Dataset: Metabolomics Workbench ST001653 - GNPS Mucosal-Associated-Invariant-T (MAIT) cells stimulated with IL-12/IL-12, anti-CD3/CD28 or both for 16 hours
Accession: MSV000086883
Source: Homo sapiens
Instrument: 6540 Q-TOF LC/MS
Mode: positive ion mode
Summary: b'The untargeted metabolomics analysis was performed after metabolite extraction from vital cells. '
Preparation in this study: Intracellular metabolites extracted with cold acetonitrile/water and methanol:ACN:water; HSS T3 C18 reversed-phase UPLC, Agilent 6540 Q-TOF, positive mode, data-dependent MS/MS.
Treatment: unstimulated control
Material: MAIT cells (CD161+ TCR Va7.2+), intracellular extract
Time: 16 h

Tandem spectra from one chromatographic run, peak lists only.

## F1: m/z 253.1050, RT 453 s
128.105 : 53
163.888 : 16
167.120 : 32
176.108 : 24
193.082 : 48
193.129 : 100
193.186 : 10
230.814 : 59
235.065 : 13
236.862 : 30
237.102 : 12

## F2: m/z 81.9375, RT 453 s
76.487 : 100
76.510 : 15

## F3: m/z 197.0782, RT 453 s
77.037 : 47
77.068 : 3
83.057 : 24
84.958 : 60
97.063 : 100
97.089 : 11
102.946 : 71
102.976 : 11
102.990 : 4
108.079 : 33
113.963 : 78
114.006 : 2
118.971 : 56
120.952 : 48
120.983 : 3
124.944 : 17
138.961 : 23
151.122 : 37

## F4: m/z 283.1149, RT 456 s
98.961 : 28
109.079 : 4
114.029 : 12
115.036 : 44
115.058 : 5
115.082 : 3
126.856 : 30
133.062 : 53
133.107 : 2
138.060 : 52
146.075 : 4
170.838 : 100
170.896 : 5
170.932 : 3
173.101 : 25
197.082 : 39
207.119 : 32
219.818 : 4

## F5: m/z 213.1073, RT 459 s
69.014 : 12
82.064 : 18
84.957 : 32
87.026 : 57
87.067 : 4
96.960 : 51
96.984 : 5
101.938 : 91
101.982 : 5
105.016 : 11
137.961 : 17
141.095 : 13
154.916 : 17
174.876 : 26
213.106 : 100

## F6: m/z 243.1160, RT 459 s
65.053 : 11
71.068 : 37
73.027 : 100
74.929 : 91
81.922 : 30
86.094 : 84
107.086 : 53
116.014 : 19
125.984 : 98
126.014 : 13
127.872 : 38
167.905 : 38
175.097 : 44
183.041 : 49
196.916 : 42
202.984 : 21
207.895 : 13
243.119 : 37

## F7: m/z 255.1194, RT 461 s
81.042 : 9
114.984 : 30
123.038 : 14
140.918 : 15
146.086 : 40
146.148 : 1
153.090 : 38
153.131 : 3
198.928 : 46
198.991 : 1
203.232 : 17
209.776 : 4
220.876 : 31
238.110 : 38
238.137 : 6
238.180 : 2
240.141 : 5
255.120 : 100

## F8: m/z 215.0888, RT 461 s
67.933 : 83
67.966 : 6
75.883 : 16
84.960 : 45
85.002 : 2
92.899 : 90
92.938 : 5
92.965 : 2
102.049 : 11
102.089 : 29
153.021 : 70
153.085 : 3
193.859 : 8
193.873 : 4
198.926 : 100

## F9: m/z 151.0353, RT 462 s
64.934 : 25
66.018 : 95
68.016 : 37
68.054 : 2
68.981 : 100
69.984 : 49
70.980 : 48
93.050 : 52
98.131 : 29
105.001 : 29
106.072 : 22
135.004 : 7
135.029 : 25

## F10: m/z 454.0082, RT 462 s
181.026 : 45
183.004 : 29
197.067 : 72
224.004 : 94
226.001 : 22
268.991 : 31
279.120 : 64
282.838 : 45
299.799 : 22
300.028 : 26
301.036 : 27
309.101 : 82
312.043 : 19
313.045 : 31
322.778 : 100
353.999 : 19
380.995 : 44
381.969 : 25

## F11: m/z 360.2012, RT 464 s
81.069 : 14
84.082 : 6
84.991 : 9
85.063 : 21
99.042 : 10
102.089 : 12
123.116 : 5
144.064 : 32
151.004 : 10
203.055 : 18
203.857 : 10
215.117 : 7
220.081 : 28
221.085 : 6
260.112 : 100
263.101 : 5
304.136 : 7
360.199 : 43

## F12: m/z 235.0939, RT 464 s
80.045 : 52
91.036 : 6
110.082 : 100
110.125 : 6
110.875 : 8
125.058 : 33
132.078 : 32
134.892 : 12
135.080 : 42
136.123 : 12
137.095 : 16
142.034 : 69
142.093 : 5
145.184 : 4
154.172 : 11
193.839 : 25
194.966 : 34
220.799 : 3

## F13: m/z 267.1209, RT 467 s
75.918 : 6
84.063 : 40
120.092 : 52
122.974 : 54
137.182 : 17
138.897 : 13
159.012 : 32
160.112 : 100
164.003 : 98
170.991 : 42
181.018 : 44
181.044 : 7
203.992 : 52
204.809 : 72
207.097 : 65
228.852 : 93
233.163 : 35
249.072 : 27

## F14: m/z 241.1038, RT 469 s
84.959 : 64
94.063 : 55
108.087 : 90
112.062 : 100
122.057 : 56
123.996 : 69
124.988 : 97
126.982 : 30
132.934 : 64
144.100 : 31
154.020 : 27
155.068 : 73
166.888 : 46
173.857 : 97
178.906 : 77
196.104 : 14
224.085 : 27
241.102 : 87

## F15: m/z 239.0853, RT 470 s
76.934 : 29
108.080 : 80
109.025 : 100
114.971 : 35
135.099 : 67
137.057 : 62
137.817 : 25
138.145 : 36
152.110 : 76
153.019 : 69
153.087 : 80
172.860 : 63
194.058 : 43
199.994 : 74
200.223 : 17
209.077 : 29
209.914 : 27
211.024 : 45

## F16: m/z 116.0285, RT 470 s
60.986 : 100
61.925 : 6
68.963 : 36
68.981 : 54
74.930 : 23
77.039 : 81
77.074 : 3
86.017 : 55
88.991 : 17
90.905 : 27

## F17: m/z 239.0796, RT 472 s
68.048 : 35
83.059 : 52
111.002 : 38
134.094 : 100
134.154 : 40
136.061 : 26
138.090 : 60
138.980 : 41
144.063 : 40
149.906 : 34
154.022 : 64
168.901 : 26
183.020 : 50
194.929 : 41
205.134 : 36
206.129 : 58
214.859 : 25
236.877 : 48

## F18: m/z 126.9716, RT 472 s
78.997 : 37
80.112 : 15
84.082 : 92
84.116 : 7
84.960 : 67
84.982 : 8
85.001 : 4
86.940 : 100
86.978 : 4
86.993 : 3
87.106 : 11
88.979 : 67
88.991 : 54
89.023 : 5
100.957 : 28
104.077 : 8

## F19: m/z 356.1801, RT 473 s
84.044 : 58
101.076 : 40
146.094 : 23
147.099 : 45
156.060 : 38
164.106 : 21
167.114 : 45
192.101 : 73
210.129 : 23
226.065 : 46
243.047 : 48
260.973 : 33
275.132 : 100
279.030 : 34
308.797 : 27
338.173 : 89
339.170 : 49
356.177 : 49

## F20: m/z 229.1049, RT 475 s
62.981 : 27
67.052 : 36
85.064 : 67
85.090 : 6
85.105 : 4
94.037 : 55
94.079 : 4
101.040 : 9
108.979 : 64
113.964 : 87
114.021 : 2
138.124 : 18
171.058 : 100
171.128 : 3
172.931 : 70
181.059 : 30
182.931 : 24
198.928 : 36

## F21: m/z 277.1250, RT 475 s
80.947 : 53
86.953 : 7
98.974 : 58
99.027 : 28
112.954 : 32
149.988 : 12
150.088 : 18
159.046 : 46
159.074 : 6
160.168 : 5
174.924 : 14
195.086 : 3
230.939 : 5
259.115 : 100
259.202 : 4
259.783 : 3
260.118 : 51
277.124 : 28

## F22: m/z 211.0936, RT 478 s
79.056 : 53
84.959 : 70
94.963 : 30
96.959 : 100
97.937 : 14
108.042 : 29
116.932 : 18
121.868 : 6
122.965 : 14
129.933 : 48
136.909 : 40
138.959 : 9
139.182 : 19
139.965 : 51
140.014 : 2
152.978 : 64
168.030 : 29
172.930 : 24

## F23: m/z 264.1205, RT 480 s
70.065 : 40
95.046 : 13
147.053 : 93
163.053 : 100
163.094 : 8
164.893 : 45
179.026 : 20
192.139 : 24
198.928 : 49
198.967 : 18
198.991 : 4
206.863 : 66
220.950 : 24
232.899 : 6
252.042 : 41
253.163 : 36
264.118 : 68

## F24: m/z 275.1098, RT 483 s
62.982 : 18
73.028 : 10
124.075 : 23
129.971 : 10
130.991 : 11
160.881 : 32
170.898 : 13
173.045 : 18
176.090 : 8
189.043 : 8
215.082 : 9
224.140 : 16
231.080 : 25
233.125 : 10
259.114 : 51
260.063 : 9
260.114 : 8
275.110 : 100

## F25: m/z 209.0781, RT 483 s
70.062 : 11
72.936 : 67
81.950 : 100
96.936 : 78
110.083 : 28
111.041 : 60
122.057 : 43
124.954 : 9
126.981 : 20
132.900 : 30
133.064 : 43
134.093 : 66
139.083 : 45
144.913 : 55
144.943 : 8
150.907 : 55
152.103 : 40
153.085 : 38

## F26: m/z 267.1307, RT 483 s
72.936 : 10
81.044 : 18
84.957 : 17
92.058 : 32
140.093 : 17
144.082 : 25
144.993 : 22
149.092 : 6
150.091 : 13
158.915 : 17
159.056 : 6
176.881 : 44
208.992 : 8
210.879 : 16
211.090 : 14
212.095 : 7
215.180 : 8
267.128 : 100

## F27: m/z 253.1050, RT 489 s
84.961 : 38
87.045 : 81
92.983 : 47
100.073 : 94
103.036 : 16
105.144 : 19
107.101 : 15
109.079 : 100
113.963 : 54
125.093 : 21
147.064 : 91
149.026 : 40
163.070 : 33
194.189 : 22
208.982 : 9
210.990 : 65
237.160 : 58
253.109 : 41

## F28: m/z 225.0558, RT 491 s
70.063 : 51
70.957 : 100
70.982 : 7
70.996 : 8
95.015 : 55
98.943 : 64
109.051 : 24
109.074 : 51
137.102 : 27
144.102 : 50
144.140 : 7
151.179 : 10
164.104 : 30
165.120 : 13
167.837 : 15
178.070 : 25
178.094 : 5
191.118 : 12

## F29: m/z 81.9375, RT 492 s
61.273 : 32
65.964 : 100
81.935 : 38

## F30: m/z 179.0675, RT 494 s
76.951 : 66
94.997 : 45
95.972 : 24
96.935 : 40
97.049 : 7
114.899 : 10
118.985 : 7
123.096 : 49
123.127 : 3
138.963 : 100
139.011 : 7
166.017 : 53
166.068 : 4
166.091 : 3

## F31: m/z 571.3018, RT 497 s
324.060 : 4
333.880 : 13
386.110 : 6
386.976 : 8
412.270 : 5
422.244 : 12
423.254 : 6
446.471 : 4
485.208 : 4
486.727 : 7
493.321 : 42
493.492 : 6
494.329 : 31
495.591 : 9
506.851 : 15
527.307 : 14
528.954 : 5
571.301 : 100

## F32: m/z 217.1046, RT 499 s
84.079 : 59
85.056 : 67
85.102 : 100
86.974 : 70
93.975 : 16
96.959 : 25
116.106 : 85
119.071 : 69
130.049 : 26
131.915 : 25
142.083 : 72
142.124 : 65
156.992 : 40
171.033 : 66
176.107 : 57
176.974 : 80
204.833 : 29
217.103 : 89

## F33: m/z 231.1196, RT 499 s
84.079 : 100
84.098 : 16
84.958 : 10
87.000 : 6
92.130 : 5
101.015 : 26
113.056 : 23
113.905 : 19
113.973 : 25
129.053 : 7
137.977 : 41
159.950 : 8
162.040 : 28
170.922 : 20
174.929 : 4
214.093 : 49
221.172 : 16
231.119 : 97

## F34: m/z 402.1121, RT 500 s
127.056 : 3
184.057 : 2
195.067 : 2
240.981 : 3
248.037 : 2
285.133 : 1
319.076 : 25
319.157 : 1
319.361 : 2
319.399 : 1
320.078 : 4
321.067 : 2
331.075 : 45
331.300 : 1
332.077 : 14
333.074 : 3
388.145 : 4
402.111 : 100

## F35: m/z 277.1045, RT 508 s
84.078 : 26
86.089 : 53
100.991 : 29
115.005 : 24
145.017 : 69
146.019 : 20
159.948 : 24
171.034 : 18
175.857 : 18
187.024 : 30
189.042 : 100
192.098 : 33
204.884 : 24
222.077 : 25
233.067 : 30
259.110 : 52
260.888 : 31
277.101 : 61

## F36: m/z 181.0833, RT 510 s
91.052 : 7
93.975 : 10
95.974 : 4
96.936 : 7
96.972 : 3
97.945 : 13
97.969 : 100
98.010 : 3
98.125 : 2
100.932 : 35
100.955 : 7
101.990 : 2
121.950 : 13
124.967 : 6
140.957 : 18
144.080 : 7

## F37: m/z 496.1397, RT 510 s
86.097 : 40
128.069 : 23
139.073 : 100
177.030 : 62
211.020 : 66
212.024 : 18
215.030 : 24
215.138 : 20
265.030 : 32
289.061 : 28
302.975 : 39
302.989 : 20
340.061 : 30
342.843 : 18
421.103 : 34
457.942 : 36
460.121 : 25
496.140 : 22

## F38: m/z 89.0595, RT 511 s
60.986 : 22
69.939 : 9
81.937 : 100
81.975 : 5

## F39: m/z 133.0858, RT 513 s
60.985 : 19
70.064 : 63
74.021 : 17
75.001 : 25
77.039 : 100
77.068 : 6
79.052 : 52
79.069 : 8
80.048 : 56
80.081 : 4
91.927 : 39
91.955 : 4
92.900 : 43
106.932 : 10
108.078 : 45
120.083 : 22
121.088 : 59
121.124 : 4

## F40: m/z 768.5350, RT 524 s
89.106 : 14
184.166 : 32
184.239 : 2
191.029 : 10
219.263 : 2
314.066 : 9
364.185 : 3
467.353 : 10
513.567 : 1
547.131 : 1
594.037 : 3
633.383 : 3
662.750 : 6
703.228 : 5
735.434 : 1
735.715 : 10
751.849 : 4
768.532 : 100

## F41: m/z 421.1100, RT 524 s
70.064 : 25
107.010 : 12
154.905 : 16
192.925 : 9
239.088 : 12
240.089 : 11
240.182 : 7
249.886 : 8
266.895 : 16
267.134 : 7
289.080 : 25
305.773 : 15
317.727 : 9
334.784 : 18
338.993 : 15
340.006 : 9
378.102 : 13
421.110 : 100

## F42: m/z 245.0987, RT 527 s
78.967 : 5
80.947 : 10
84.959 : 31
100.987 : 14
110.083 : 14
140.077 : 18
146.059 : 15
153.047 : 12
160.898 : 7
173.119 : 23
181.098 : 12
187.909 : 20
188.070 : 63
194.057 : 13
220.131 : 12
228.120 : 18
230.079 : 15
245.098 : 100

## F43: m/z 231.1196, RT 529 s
81.068 : 8
83.047 : 26
85.029 : 22
92.966 : 22
93.057 : 14
102.056 : 16
114.996 : 22
145.018 : 9
146.089 : 7
149.905 : 25
156.041 : 16
162.112 : 13
182.930 : 7
188.106 : 31
193.015 : 29
198.073 : 4
212.829 : 17
231.121 : 100

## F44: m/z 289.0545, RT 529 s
68.050 : 57
85.064 : 95
90.053 : 29
92.964 : 48
101.119 : 24
113.059 : 41
129.877 : 86
133.065 : 20
148.111 : 67
153.010 : 17
156.177 : 18
169.071 : 37
172.086 : 20
172.859 : 100
181.062 : 24
259.114 : 19
274.141 : 23
289.055 : 29

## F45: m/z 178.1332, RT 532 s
95.971 : 8
100.949 : 4
120.951 : 12
121.063 : 12
133.909 : 8
136.932 : 17
136.990 : 5
137.105 : 14
137.137 : 1
138.112 : 3
139.957 : 3
139.968 : 2
178.133 : 100

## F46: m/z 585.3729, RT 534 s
60.044 : 4
102.088 : 2
119.030 : 2
123.115 : 3
166.157 : 2
184.169 : 15
185.171 : 5
202.107 : 2
203.109 : 2
245.148 : 3
284.185 : 13
285.185 : 6
302.200 : 2
385.268 : 4
445.251 : 1
485.283 : 3
516.774 : 2
585.373 : 100

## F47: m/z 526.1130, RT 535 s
119.849 : 4
129.014 : 7
184.168 : 6
184.988 : 8
222.187 : 2
242.988 : 5
261.079 : 4
277.033 : 3
302.201 : 4
310.165 : 3
339.919 : 3
344.932 : 11
370.194 : 4
388.928 : 2
481.308 : 3
483.211 : 3
501.148 : 5
526.114 : 100

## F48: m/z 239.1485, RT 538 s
72.044 : 47
96.079 : 46
98.095 : 38
109.032 : 28
109.971 : 53
113.938 : 60
137.866 : 40
138.088 : 59
140.171 : 28
147.011 : 100
151.921 : 48
161.061 : 23
170.866 : 52
172.864 : 59
174.069 : 49
174.850 : 60
221.162 : 37
222.870 : 43

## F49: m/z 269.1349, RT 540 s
81.949 : 23
108.043 : 26
113.017 : 33
123.042 : 48
137.080 : 18
140.991 : 52
151.118 : 16
153.051 : 26
159.087 : 39
163.041 : 41
167.121 : 20
183.044 : 19
186.887 : 25
202.102 : 26
211.092 : 36
223.140 : 28
226.145 : 24
269.134 : 100

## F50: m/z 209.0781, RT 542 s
69.033 : 70
69.064 : 4
97.062 : 23
110.081 : 10
110.101 : 30
110.125 : 5
113.961 : 19
123.981 : 16
126.948 : 13
135.081 : 25
151.087 : 38
165.134 : 70
165.173 : 6
166.117 : 29
193.132 : 100
194.047 : 6
194.136 : 72
197.867 : 57

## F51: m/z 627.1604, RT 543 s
173.870 : 11
179.032 : 10
184.165 : 10
293.898 : 11
319.077 : 11
320.072 : 8
328.208 : 6
329.207 : 12
331.068 : 6
387.055 : 19
389.868 : 19
441.478 : 8
443.079 : 14
448.983 : 8
461.830 : 10
506.135 : 7
517.589 : 9
627.160 : 100

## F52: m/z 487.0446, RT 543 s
186.087 : 31
194.987 : 13
223.083 : 14
230.109 : 27
317.147 : 17
319.725 : 60
341.983 : 36
360.429 : 12
374.926 : 12
392.101 : 10
392.951 : 32
407.943 : 26
409.174 : 26
445.026 : 20
446.864 : 31
450.813 : 23
461.154 : 28
487.046 : 100

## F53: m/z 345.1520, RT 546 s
71.047 : 14
85.049 : 12
100.075 : 11
116.108 : 9
125.056 : 10
137.939 : 7
139.005 : 16
150.033 : 11
157.017 : 8
161.032 : 11
163.039 : 8
175.040 : 8
225.844 : 9
239.023 : 10
245.151 : 15
290.127 : 10
297.094 : 12
345.152 : 100

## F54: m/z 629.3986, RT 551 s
80.947 : 9
162.074 : 10
184.179 : 11
189.051 : 3
246.132 : 13
248.136 : 9
265.233 : 3
328.214 : 14
391.820 : 3
467.343 : 5
489.396 : 6
512.797 : 14
512.974 : 4
532.074 : 6
569.849 : 3
583.208 : 6
583.764 : 15
629.398 : 100

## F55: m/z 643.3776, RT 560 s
184.167 : 9
260.111 : 4
285.831 : 3
302.196 : 9
342.187 : 5
362.919 : 4
385.269 : 6
386.357 : 3
431.972 : 3
492.968 : 14
498.662 : 8
499.976 : 4
534.439 : 8
534.786 : 4
554.204 : 5
608.919 : 3
639.705 : 3
643.378 : 100

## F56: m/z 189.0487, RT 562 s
74.057 : 82
74.095 : 6
100.989 : 47
101.057 : 46
102.953 : 52
104.965 : 40
105.963 : 20
107.120 : 16
111.081 : 69
119.077 : 53
121.063 : 50
121.089 : 6
128.940 : 10
145.047 : 51
150.914 : 25
174.023 : 100
174.061 : 12
174.094 : 6

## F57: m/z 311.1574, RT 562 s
84.958 : 10
87.045 : 11
142.932 : 17
160.041 : 21
161.046 : 14
167.053 : 17
168.087 : 23
169.057 : 14
183.074 : 34
187.056 : 26
196.141 : 23
198.085 : 20
213.086 : 66
214.088 : 24
279.121 : 12
293.169 : 15
294.132 : 24
311.156 : 100

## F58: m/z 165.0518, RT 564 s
67.053 : 7
68.982 : 4
70.982 : 28
83.047 : 2
84.936 : 11
84.959 : 100
84.999 : 3
97.028 : 10
102.046 : 6
120.080 : 5
124.971 : 10
135.011 : 10

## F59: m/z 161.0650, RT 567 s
62.930 : 4
66.986 : 5
67.933 : 4
69.007 : 6
70.979 : 11
71.049 : 6
73.012 : 12
82.980 : 11
95.024 : 43
97.022 : 25
98.974 : 5
100.991 : 100
117.038 : 18
124.988 : 9
140.992 : 6
143.000 : 8
145.017 : 61
146.021 : 3

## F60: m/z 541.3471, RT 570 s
84.082 : 5
109.064 : 4
140.139 : 4
202.104 : 30
203.108 : 5
234.074 : 3
284.181 : 11
291.081 : 3
299.057 : 4
301.206 : 5
341.242 : 20
401.229 : 8
424.323 : 3
439.178 : 3
441.327 : 3
463.082 : 3
497.041 : 6
541.346 : 100
